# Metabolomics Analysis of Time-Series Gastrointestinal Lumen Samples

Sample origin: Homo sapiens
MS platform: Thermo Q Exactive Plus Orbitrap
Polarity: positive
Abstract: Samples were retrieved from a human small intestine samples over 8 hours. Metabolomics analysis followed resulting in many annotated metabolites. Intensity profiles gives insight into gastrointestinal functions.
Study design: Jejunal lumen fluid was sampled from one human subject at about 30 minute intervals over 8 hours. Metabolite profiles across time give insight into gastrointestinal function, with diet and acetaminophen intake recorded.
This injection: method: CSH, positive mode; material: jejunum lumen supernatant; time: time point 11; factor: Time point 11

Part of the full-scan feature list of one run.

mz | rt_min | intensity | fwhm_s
214.0371 | 0.06 | 2.1e5 | 5
214.1493 | 0.10 | 4.5e5 | 2
214.0299 | 0.10 | 2.5e5 | 2
214.0305 | 0.17 | 3.5e5 | 4
214.0372 | 0.18 | 1.8e5 | 2
135.1021 | 0.21 | 6.9e5 | 14
214.0675 | 0.26 | 1.3e5 | 4
198.1775 | 0.29 | 2.2e5 | 5
135.1021 | 0.31 | 5.6e5 | 5
214.0679 | 0.34 | 1.6e5 | 4
196.1621 | 0.34 | 1.4e5 | 9
225.2101 | 0.37 | 5.3e5 | 1
262.1297 | 0.38 | 8.2e5 | 1
325.1144 | 0.38 | 8.0e5 | 2
464.2853 | 0.38 | 7.4e5 | 2
166.0731 | 0.38 | 6.8e5 | 2
314.1723 | 0.38 | 6.3e5 | 2
391.2097 | 0.38 | 5.8e5 | 2
139.1236 | 0.38 | 5.4e5 | 17
236.1686 | 0.38 | 5.3e5 | 3
165.0554 | 0.38 | 5.1e5 | 3
439.1439 | 0.38 | 4.8e5 | 2
198.0982 | 0.38 | 4.4e5 | 2
129.0664 | 0.38 | 4.4e5 | 1
232.0285 | 0.38 | 4.3e5 | 2
342.1414 | 0.38 | 4.2e5 | 2
298.1161 | 0.38 | 4.1e5 | 2
367.1512 | 0.38 | 4.0e5 | 1
258.0985 | 0.38 | 3.9e5 | 2
147.0447 | 0.38 | 2.9e5 | 3
689.2139 | 0.38 | 2.8e5 | 1
310.1296 | 0.38 | 2.5e5 | 3
177.0554 | 0.38 | 2.4e5 | 5
272.1141 | 0.38 | 2.4e5 | 2
274.1086 | 0.38 | 2.4e5 | 5
200.0927 | 0.38 | 1.8e5 | 3
180.0875 | 0.38 | 1.6e5 | 2
354.1196 | 0.38 | 1.3e5 | 3
136.0764 | 0.39 | 8.1e5 | 3
297.1547 | 0.39 | 5.9e5 | 2
391.1025 | 0.39 | 5.8e5 | 2
316.1389 | 0.39 | 4.9e5 | 2
230.1036 | 0.39 | 3.9e5 | 3
188.0361 | 0.39 | 3.6e5 | 3
342.1560 | 0.39 | 3.3e5 | 3
163.0396 | 0.39 | 3.3e5 | 3
224.1139 | 0.39 | 3.1e5 | 2
349.1123 | 0.39 | 2.9e5 | 2
254.1033 | 0.39 | 2.8e5 | 4
302.1235 | 0.39 | 2.5e5 | 2
369.1185 | 0.39 | 2.4e5 | 3
242.1033 | 0.39 | 2.3e5 | 3
227.1033 | 0.39 | 2.2e5 | 2
226.1197 | 0.39 | 2.1e5 | 3
350.2555 | 0.39 | 2.0e5 | 4
127.0395 | 0.39 | 1.8e5 | 3
145.0503 | 0.39 | 1.7e5 | 2
146.0607 | 0.39 | 1.6e5 | 5
409.1133 | 0.39 | 1.3e5 | 2
286.1297 | 0.39 | 1.2e5 | 2
246.0961 | 0.40 | 8.2e5 | 2
454.2357 | 0.40 | 7.9e5 | 4
498.2622 | 0.40 | 4.9e5 | 2
319.1015 | 0.40 | 4.3e5 | 1
305.0863 | 0.40 | 4.3e5 | 1
438.2408 | 0.40 | 4.2e5 | 1
270.0968 | 0.40 | 4.1e5 | 2
155.0546 | 0.40 | 3.5e5 | 2
434.1446 | 0.40 | 3.5e5 | 1
237.0857 | 0.40 | 3.5e5 | 2
261.0960 | 0.40 | 3.4e5 | 2
283.0802 | 0.40 | 3.3e5 | 1
235.0803 | 0.40 | 3.2e5 | 2
381.0814 | 0.40 | 2.9e5 | 2
289.0914 | 0.40 | 2.9e5 | 2
169.0590 | 0.40 | 2.3e5 | 2
412.2116 | 0.40 | 2.1e5 | 5
355.1035 | 0.40 | 1.7e5 | 5
339.1081 | 0.40 | 1.6e5 | 3
368.1348 | 0.40 | 1.4e5 | 5
413.2029 | 0.40 | 8.1e5 | 2
144.1026 | 0.40 | 7.0e5 | 3
269.1146 | 0.40 | 6.5e5 | 4
252.0856 | 0.40 | 5.5e5 | 2
241.1558 | 0.40 | 4.5e5 | 2
218.1525 | 0.40 | 4.2e5 | 2
204.1240 | 0.40 | 3.7e5 | 2
150.1132 | 0.40 | 3.5e5 | 2
187.1085 | 0.40 | 3.4e5 | 2
337.1883 | 0.40 | 3.2e5 | 1
273.1356 | 0.40 | 2.9e5 | 2
410.2032 | 0.40 | 2.9e5 | 2
248.1018 | 0.40 | 2.8e5 | 2
335.1724 | 0.40 | 2.5e5 | 2
345.0602 | 0.40 | 2.5e5 | 2
243.1351 | 0.40 | 2.5e5 | 3
296.1709 | 0.40 | 2.3e5 | 2
253.1187 | 0.40 | 2.2e5 | 3
355.1396 | 0.40 | 2.1e5 | 3
317.1227 | 0.40 | 2.0e5 | 3
237.1245 | 0.40 | 2.0e5 | 4
409.1855 | 0.40 | 1.8e5 | 2
256.1188 | 0.40 | 1.7e5 | 3
288.1246 | 0.40 | 1.6e5 | 5
324.1313 | 0.40 | 1.6e5 | 2
296.1604 | 0.40 | 1.6e5 | 4
224.0927 | 0.40 | 1.5e5 | 4
228.1238 | 0.40 | 1.3e5 | 2
322.1296 | 0.40 | 1.3e5 | 2
393.1766 | 0.40 | 1.2e5 | 2
267.1337 | 0.40 | 1.2e5 | 2
140.0713 | 0.41 | 7.1e5 | 2
199.1087 | 0.41 | 6.7e5 | 2
216.1028 | 0.41 | 6.6e5 | 2
261.1323 | 0.41 | 5.9e5 | 2
266.1401 | 0.41 | 5.5e5 | 2
215.1398 | 0.41 | 5.4e5 | 5
234.1359 | 0.41 | 4.8e5 | 2
154.0870 | 0.41 | 4.8e5 | 2
258.1125 | 0.41 | 4.5e5 | 5
208.0978 | 0.41 | 4.4e5 | 4
146.1183 | 0.41 | 4.1e5 | 1
475.3277 | 0.41 | 4.0e5 | 4
139.0508 | 0.41 | 4.0e5 | 2
210.0513 | 0.41 | 3.9e5 | 2
300.2032 | 0.41 | 3.9e5 | 4
251.1382 | 0.41 | 3.7e5 | 4
245.1013 | 0.41 | 3.6e5 | 3
174.1497 | 0.41 | 3.6e5 | 4
121.0402 | 0.41 | 3.5e5 | 2
168.1027 | 0.41 | 3.5e5 | 2
125.0715 | 0.41 | 3.3e5 | 3
280.1557 | 0.41 | 3.2e5 | 2
326.2088 | 0.41 | 3.0e5 | 5
226.1087 | 0.41 | 2.8e5 | 3
209.1296 | 0.41 | 2.7e5 | 4
231.1714 | 0.41 | 2.6e5 | 5
301.1197 | 0.41 | 2.5e5 | 5
218.0819 | 0.41 | 2.5e5 | 4
232.0979 | 0.41 | 2.5e5 | 5
255.1347 | 0.41 | 2.4e5 | 4
212.1502 | 0.41 | 2.4e5 | 4
326.1704 | 0.41 | 2.4e5 | 2
153.0665 | 0.41 | 2.4e5 | 3
190.0870 | 0.41 | 2.2e5 | 4
344.2297 | 0.41 | 2.2e5 | 5
148.0433 | 0.41 | 2.2e5 | 3
238.1084 | 0.41 | 2.1e5 | 5
206.0821 | 0.41 | 2.0e5 | 4
224.1291 | 0.41 | 2.0e5 | 4
302.1409 | 0.41 | 1.9e5 | 7
252.1244 | 0.41 | 1.9e5 | 3
282.1443 | 0.41 | 1.9e5 | 3
388.2560 | 0.41 | 1.8e5 | 5
240.1816 | 0.41 | 1.7e5 | 5
189.1242 | 0.41 | 1.6e5 | 5
225.1238 | 0.41 | 1.6e5 | 4
235.1200 | 0.41 | 1.5e5 | 2
276.1243 | 0.41 | 1.5e5 | 3
264.1336 | 0.41 | 1.5e5 | 2
248.1292 | 0.41 | 1.5e5 | 3
174.0533 | 0.41 | 1.5e5 | 2
250.1085 | 0.41 | 1.4e5 | 5
185.0930 | 0.41 | 1.4e5 | 2
219.1350 | 0.41 | 1.3e5 | 2
304.1561 | 0.41 | 1.3e5 | 3
149.0274 | 0.41 | 1.3e5 | 3
212.0929 | 0.41 | 1.3e5 | 3
181.0980 | 0.41 | 1.2e5 | 3
181.0728 | 0.42 | 6.9e5 | 4
122.0970 | 0.42 | 6.8e5 | 3
174.0921 | 0.42 | 5.9e5 | 3
150.0921 | 0.42 | 5.3e5 | 2
138.0920 | 0.42 | 5.0e5 | 3
176.0714 | 0.42 | 4.6e5 | 4
179.1187 | 0.42 | 4.1e5 | 2
256.1766 | 0.42 | 4.0e5 | 4
168.1238 | 0.42 | 3.7e5 | 3
185.1294 | 0.42 | 3.4e5 | 3
190.1448 | 0.42 | 3.2e5 | 3
178.1235 | 0.42 | 2.9e5 | 3
283.1764 | 0.42 | 2.8e5 | 5
222.1136 | 0.42 | 2.7e5 | 5
196.1558 | 0.42 | 2.2e5 | 5
170.0820 | 0.42 | 2.0e5 | 3
246.1346 | 0.42 | 1.8e5 | 5
192.1029 | 0.42 | 1.7e5 | 4
123.0559 | 0.42 | 1.5e5 | 2
363.1556 | 0.42 | 1.4e5 | 2
333.1566 | 0.42 | 1.2e5 | 4
244.0982 | 0.43 | 7.4e5 | 4
226.1428 | 0.43 | 3.9e5 | 3
248.0364 | 0.43 | 2.3e5 | 3
175.1198 | 0.43 | 1.9e5 | 3
249.1587 | 0.44 | 7.8e5 | 3
200.0747 | 0.44 | 4.6e5 | 4
560.2665 | 0.44 | 3.0e5 | 3
225.1110 | 0.44 | 2.5e5 | 3
331.1655 | 0.44 | 2.2e5 | 2
579.3538 | 0.44 | 8.0e5 | 3
